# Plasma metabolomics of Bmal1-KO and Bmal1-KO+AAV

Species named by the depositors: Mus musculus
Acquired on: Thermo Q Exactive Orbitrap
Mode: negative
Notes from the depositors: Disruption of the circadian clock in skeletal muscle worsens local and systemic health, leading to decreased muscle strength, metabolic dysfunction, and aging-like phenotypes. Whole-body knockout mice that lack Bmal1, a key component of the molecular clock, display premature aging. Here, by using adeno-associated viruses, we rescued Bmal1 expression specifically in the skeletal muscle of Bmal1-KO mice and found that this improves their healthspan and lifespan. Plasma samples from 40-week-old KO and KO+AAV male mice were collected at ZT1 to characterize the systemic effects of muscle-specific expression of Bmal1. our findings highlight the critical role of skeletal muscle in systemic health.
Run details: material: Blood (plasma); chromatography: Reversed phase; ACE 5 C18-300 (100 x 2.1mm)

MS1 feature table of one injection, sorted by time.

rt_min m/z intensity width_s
2.41 216.098 5.8e5 5
2.41 201.038 1.2e5 3
2.42 178.977 1.7e5 5
2.42 198.038 4.8e5 3
2.42 158.978 1.4e5 6
2.42 242.064 1.2e5 2
2.43 283.090 8.6e4 2
2.43 256.080 4.8e5 2
2.43 88.040 4.5e5 4
2.43 147.066 2.9e5 4
2.43 146.938 1.2e5 5
2.43 188.017 1.1e5 2
2.44 145.036 1.2e5 2
2.44 189.031 1.3e5 3
2.44 231.045 1.1e5 3
2.44 190.928 8.9e4 6
2.45 297.056 1.2e5 3
2.45 202.964 8.8e4 3
2.45 247.073 3.7e5 2
2.45 160.842 1.4e5 1
2.45 162.839 1.3e5 2
2.45 291.039 8.8e4 3
2.45 147.030 7.6e5 4
2.46 270.059 1.0e5 2
2.47 120.038 3.0e5 3
2.47 77.054 2.2e5 3
2.47 261.052 6.3e5 3
2.47 265.030 2.0e5 3
2.47 142.051 1.4e5 6
2.47 305.018 8.6e4 4
2.48 174.977 2.6e5 7
2.49 139.001 1.9e5 5
2.49 236.968 9.7e4 5
2.49 74.032 1.5e5 5
2.49 221.005 9.8e4 4
2.50 273.003 2.1e5 4
2.50 200.972 1.4e5 5
2.50 310.946 9.4e4 4
2.50 397.035 3.8e5 4
2.50 391.018 1.5e5 3
2.50 188.002 3.4e5 4
2.50 259.002 1.6e5 3
2.50 287.956 1.0e5 3
2.50 318.997 8.8e4 3
2.50 229.033 8.6e4 8
2.51 279.009 6.9e5 4
2.51 300.991 3.0e5 5
2.51 288.965 2.1e5 3
2.51 294.973 1.2e5 4
2.51 216.943 1.1e5 5
2.51 201.996 9.7e4 7
2.53 383.057 8.8e4 3
2.54 206.988 2.4e5 7
2.54 245.024 1.6e5 6
2.54 274.986 1.1e5 6
2.54 176.974 8.9e4 6
2.55 265.030 3.0e5 3
2.56 291.039 1.9e5 3
2.56 231.045 1.6e5 3
2.56 202.964 1.6e5 3
2.56 181.036 6.6e5 4
2.56 162.839 1.1e5 2
2.56 160.842 9.2e4 2
2.57 215.073 3.1e5 5
2.57 297.056 2.1e5 3
2.57 232.997 2.8e5 4
2.58 160.998 4.5e5 3
2.58 215.053 3.8e5 2
2.58 239.014 2.6e5 3
2.58 188.017 2.6e5 1
2.58 124.040 1.2e5 3
2.58 283.103 1.2e5 2
2.59 219.008 9.1e4 4
2.59 201.124 3.6e5 2
2.59 256.116 3.3e5 2
2.59 191.013 8.6e4 4
2.59 147.066 5.2e5 3
2.59 90.027 2.1e5 16
2.59 389.186 1.8e5 2
2.59 304.097 1.6e5 2
2.59 208.137 1.5e5 2
2.60 179.056 7.7e5 2
2.60 215.032 7.0e5 1
2.60 102.956 6.1e5 1
2.60 140.150 6.0e5 3
2.60 92.927 5.2e5 1
2.60 94.925 3.4e5 1
2.60 225.061 2.7e5 1
2.60 310.150 2.4e5 2
2.60 217.029 2.2e5 1
2.60 104.953 2.0e5 1
2.60 557.390 1.9e5 2
2.60 143.035 1.4e5 10
2.60 119.035 9.8e4 8
2.61 214.048 1.1e5 9
2.61 213.049 9.9e4 4
2.61 89.991 9.3e4 24
2.62 145.062 5.4e5 3
2.62 136.107 4.5e5 7
2.62 102.056 3.2e5 3
2.62 162.077 2.1e5 6
2.62 160.061 2.1e5 5
2.62 155.046 1.2e5 4
2.62 283.163 5.1e5 7
2.62 576.281 4.3e5 6
2.62 361.106 2.6e5 7
2.62 244.067 2.2e5 11
2.62 345.134 1.3e5 8
2.63 190.018 4.1e5 4
2.63 144.066 1.7e5 6
2.63 188.046 1.9e5 8
2.63 329.156 1.1e5 8
2.63 402.109 1.1e5 7
2.63 487.198 8.7e4 6
2.63 462.239 7.0e5 8
2.63 199.078 4.1e5 9
2.63 351.151 1.5e5 8
2.63 265.988 1.0e5 6
2.63 204.095 9.8e4 9
2.64 266.062 4.6e5 11
2.64 276.017 3.1e5 11
2.64 377.150 2.5e5 10
2.64 180.973 2.4e5 59
2.64 491.193 1.9e5 7
2.64 253.044 1.7e5 4
2.64 445.187 1.3e5 6
2.65 260.045 4.7e5 11
2.65 334.049 1.3e5 11
2.65 360.098 1.0e5 8
2.65 553.348 9.8e4 7
2.65 220.939 2.6e5 11
2.66 215.065 1.1e5 8
2.66 226.075 9.6e4 8
2.66 300.083 8.6e4 4
2.69 113.024 3.5e5 7
2.69 219.989 2.9e5 3
2.69 128.072 1.5e5 10
2.69 178.996 9.1e4 5
2.69 328.032 9.1e4 12
2.70 142.051 1.2e5 5
2.71 173.009 6.9e5 4
2.71 144.030 1.7e5 4
2.71 151.026 1.2e5 4
2.71 167.082 1.1e5 4
2.72 215.032 7.4e5 1
2.72 92.927 5.8e5 1
2.72 94.925 3.9e5 1
2.72 217.029 2.4e5 1
2.72 90.027 1.8e5 3
2.73 129.019 4.6e5 6
2.73 344.025 9.6e4 5
2.74 90.027 1.9e5 1
2.75 257.027 1.1e5 4
2.75 174.077 1.4e5 6
2.76 90.027 1.7e5 37
2.78 242.101 1.1e5 11
2.80 215.053 9.5e4 17
2.83 164.058 2.7e5 5
2.85 171.041 4.1e5 4
2.85 255.989 1.6e5 4
2.85 300.015 9.2e4 5
2.86 190.072 9.6e4 4
2.89 128.072 1.5e5 5
2.90 155.082 1.7e5 4
2.90 223.070 9.3e4 4
2.90 158.925 2.1e5 6
2.91 174.002 8.7e4 18
2.92 215.032 5.6e5 1
2.92 92.927 3.8e5 1
2.92 94.925 2.5e5 1
2.92 217.029 1.8e5 1
2.92 146.983 1.1e5 18
2.92 269.087 9.4e4 1
2.93 202.108 3.7e5 6
2.93 201.038 1.8e5 17
2.93 360.127 2.0e5 6
2.94 92.927 4.1e5 1
2.94 215.032 2.8e5 1
2.94 94.925 2.8e5 1
2.94 217.029 9.3e4 1
2.96 214.988 9.4e4 4
2.97 225.016 2.4e5 4
2.98 137.035 3.4e5 4
2.98 194.049 1.5e5 5
2.98 222.044 1.4e5 5
3.00 248.960 1.3e5 59
3.00 147.066 1.9e5 6
3.05 175.024 1.1e5 5
3.07 347.109 1.6e5 6
3.08 102.956 6.2e5 1
3.08 92.927 3.4e5 1
3.08 94.925 2.2e5 1
3.08 104.953 2.0e5 1
3.09 357.055 7.5e5 6
3.09 331.078 1.5e5 4
3.09 327.023 9.0e4 4
3.10 333.057 3.0e5 5
3.10 200.056 2.1e5 4
3.10 379.036 5.0e5 5
3.10 111.020 4.9e5 5
